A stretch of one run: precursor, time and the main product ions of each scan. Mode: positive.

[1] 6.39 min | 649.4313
337.2344 ... 999
338.2387 ... 255
207.0987 ... 166
353.2030 ... 94
335.1939 ... 74
235.1300 ... 74
319.2231 ... 65
223.1252 ... 47
149.0967 ... 45
339.2382 ... 45
371.2134 ... 45

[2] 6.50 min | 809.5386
337.2345 ... 999
338.2356 ... 321
207.0979 ... 296
235.1256 ... 107
267.1185 ... 89
357.1660 ... 89
237.9622 ... 84
339.1925 ... 84
127.8313 ... 82
299.1664 ... 79
240.9188 ... 76
339.2511 ... 76
345.2381 ... 76
131.0809 ... 73
163.0738 ... 72
483.2014 ... 72
497.1655 ... 72
195.1359 ... 70
217.9946 ... 70
341.1821 ... 70
498.3043 ... 70
560.9113 ... 70
423.9773 ... 69
522.3053 ... 69
549.2213 ... 69
744.1588 ... 69
754.3192 ... 69
208.1093 ... 67

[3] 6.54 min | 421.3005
361.2482 ... 999
419.2771 ... 826
157.0991 ... 425
419.1763 ... 416
403.3040 ... 395
249.1679 ... 371
223.1413 ... 337
404.3046 ... 313
221.1333 ... 295
343.2424 ... 258
362.2568 ... 258
222.1377 ... 255
363.2680 ... 255
210.1422 ... 237
359.2763 ... 219
123.1162 ... 213
385.2893 ... 213
405.3185 ... 210
222.1133 ... 194
234.1155 ... 194
379.2567 ... 194
209.1310 ... 185
195.1172 ... 182
368.1271 ... 182
407.3244 ... 176
149.1366 ... 173
333.9928 ... 170
319.2744 ... 167

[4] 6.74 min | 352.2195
352.2236 ... 999
235.1296 ... 199
350.1862 ... 184
236.1223 ... 156
136.9886 ... 102
132.0373 ... 101
173.1306 ... 101
131.9573 ... 94
213.1872 ... 93
217.1196 ... 85
254.1572 ... 85
161.1377 ... 83
231.7551 ... 83
157.1031 ... 80
277.1817 ... 80
185.0287 ... 78
227.1212 ... 78
160.0305 ... 76
186.1230 ... 76
309.0860 ... 76
171.1131 ... 75
263.0580 ... 75
119.1165 ... 73
239.0933 ... 73
177.1060 ... 72
180.8283 ... 72
247.0774 ... 72
249.1480 ... 72

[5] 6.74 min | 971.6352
437.2656 ... 999
497.3241 ... 363
438.2695 ... 332
498.3255 ... 213
515.3301 ... 112
285.1496 ... 90
423.3238 ... 87
499.3337 ... 69
424.3302 ... 67
495.3105 ... 63
439.2690 ... 62
479.3125 ... 59
516.3336 ... 54
497.3810 ... 52

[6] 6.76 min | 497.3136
437.2662 ... 999
438.2678 ... 440
494.5651 ... 132
285.1526 ... 119
456.9384 ... 118
458.9563 ... 113
359.2167 ... 108
231.1165 ... 107
479.3135 ... 107
495.3307 ... 104
481.3222 ... 88
337.6768 ... 85
371.1848 ... 84
269.1818 ... 82
347.0063 ... 81
440.2931 ... 81
349.2290 ... 79
349.0081 ... 77
380.2585 ... 77
190.0785 ... 76
205.1224 ... 73
286.1576 ... 71
382.2482 ... 71
409.2758 ... 70
187.0666 ... 68
349.6531 ... 68
382.9918 ... 68
221.1385 ... 67

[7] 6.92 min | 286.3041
284.3318 ... 999
220.9288 ... 298
196.1214 ... 228
269.3045 ... 221
111.1162 ... 203
103.8579 ... 200
178.9384 ... 189
284.2923 ... 189
213.9640 ... 186
229.0781 ... 186
233.1572 ... 182
235.1348 ... 182
207.1913 ... 179
278.9342 ... 179
237.0620 ... 175
91.0425 ... 168
97.1014 ... 168
259.2416 ... 165
261.9811 ... 165
249.2536 ... 161
252.1339 ... 158
265.1639 ... 158
189.0481 ... 154
197.0703 ... 154
261.2407 ... 154
226.0550 ... 151
229.1387 ... 151
144.1046 ... 144

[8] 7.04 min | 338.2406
200.1061 ... 999
109.1008 ... 341
105.0706 ... 336
201.1098 ... 336
319.2994 ... 282
137.0935 ... 234
208.1149 ... 223
214.1186 ... 207
293.2140 ... 183
336.3312 ... 180
236.1240 ... 166
217.9535 ... 158
258.1360 ... 150
69.9771 ... 148
235.0636 ... 148
186.0968 ... 145
238.1158 ... 145
269.1262 ... 145
336.1022 ... 145
254.2399 ... 142
268.1182 ... 142
209.1210 ... 140
234.1906 ... 140
306.0738 ... 137
246.1912 ... 134
301.0975 ... 134
315.3921 ... 132
320.2745 ... 132

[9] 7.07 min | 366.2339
263.1551 ... 999
105.0730 ... 984
286.3055 ... 940
258.9041 ... 838
323.2199 ... 823
122.0628 ... 793
217.1492 ... 779
149.0928 ... 734
167.0089 ... 734
178.1061 ... 720
214.1144 ... 705
224.0337 ... 676
265.1316 ... 661
291.2212 ... 661
327.0744 ... 661
251.1394 ... 646
192.1062 ... 617
345.1717 ... 617
104.0608 ... 588
147.0826 ... 588
135.0805 ... 573
174.0968 ... 558
334.2075 ... 558
347.8318 ... 558
121.0794 ... 544
241.1599 ... 544
348.2848 ... 544
169.1040 ... 529

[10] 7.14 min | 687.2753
685.2922 ... 999
605.3665 ... 415
545.3408 ... 213
607.2581 ... 211
125.0960 ... 177
606.3618 ... 144
361.2237 ... 120
607.3636 ... 118
546.3557 ... 110
475.7092 ... 105
111.0804 ... 103
362.1816 ... 101
349.1816 ... 99
259.1310 ... 97
155.1086 ... 95
343.0186 ... 95
425.2562 ... 95
153.9828 ... 92
487.3064 ... 92
685.1425 ... 92
163.1066 ... 90
370.2413 ... 90
443.3145 ... 90
365.2224 ... 86
390.3331 ... 86
609.2615 ... 86
367.2449 ... 84
611.4459 ... 84

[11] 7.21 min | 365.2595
263.1614 ... 999
289.2514 ... 174
264.1651 ... 168
177.1267 ... 138
347.2500 ... 121
139.0360 ... 115
149.0916 ... 89
193.0839 ... 88
291.1951 ... 87
345.2417 ... 87
363.3026 ... 86
265.1682 ... 85
222.1606 ... 79
182.1663 ... 70
306.2791 ... 70
209.1123 ... 68
167.1477 ... 65
349.2611 ... 65
277.1784 ... 64
163.1055 ... 61
251.1598 ... 60
262.1537 ... 60
319.2686 ... 59
359.0001 ... 59
176.1194 ... 57
194.9580 ... 57
201.1311 ... 57
292.2061 ... 57

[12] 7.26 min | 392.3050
221.1733 ... 999
354.2434 ... 880
374.3042 ... 668
250.1756 ... 626
178.1194 ... 591
250.2197 ... 500
149.0210 ... 457
324.0076 ... 444
187.0938 ... 436
279.1718 ... 436
375.3068 ... 436
107.0092 ... 401
145.1027 ... 387
390.3318 ... 387
175.0909 ... 373
323.8607 ... 373
351.1322 ... 352
228.9129 ... 345
253.1590 ... 345
201.0127 ... 338
235.1827 ... 338
253.1146 ... 338
319.9113 ... 331
363.8664 ... 331
112.9892 ... 324
249.2034 ... 324
363.3103 ... 324
386.6620 ... 324

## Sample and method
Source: Cyanobacteria
Instrument: maXis
Preparation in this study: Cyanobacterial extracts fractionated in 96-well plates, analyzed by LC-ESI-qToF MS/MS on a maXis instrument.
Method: LC-ESI-qToF MS/MS, maXis
Project: Cyanobacteria
Repository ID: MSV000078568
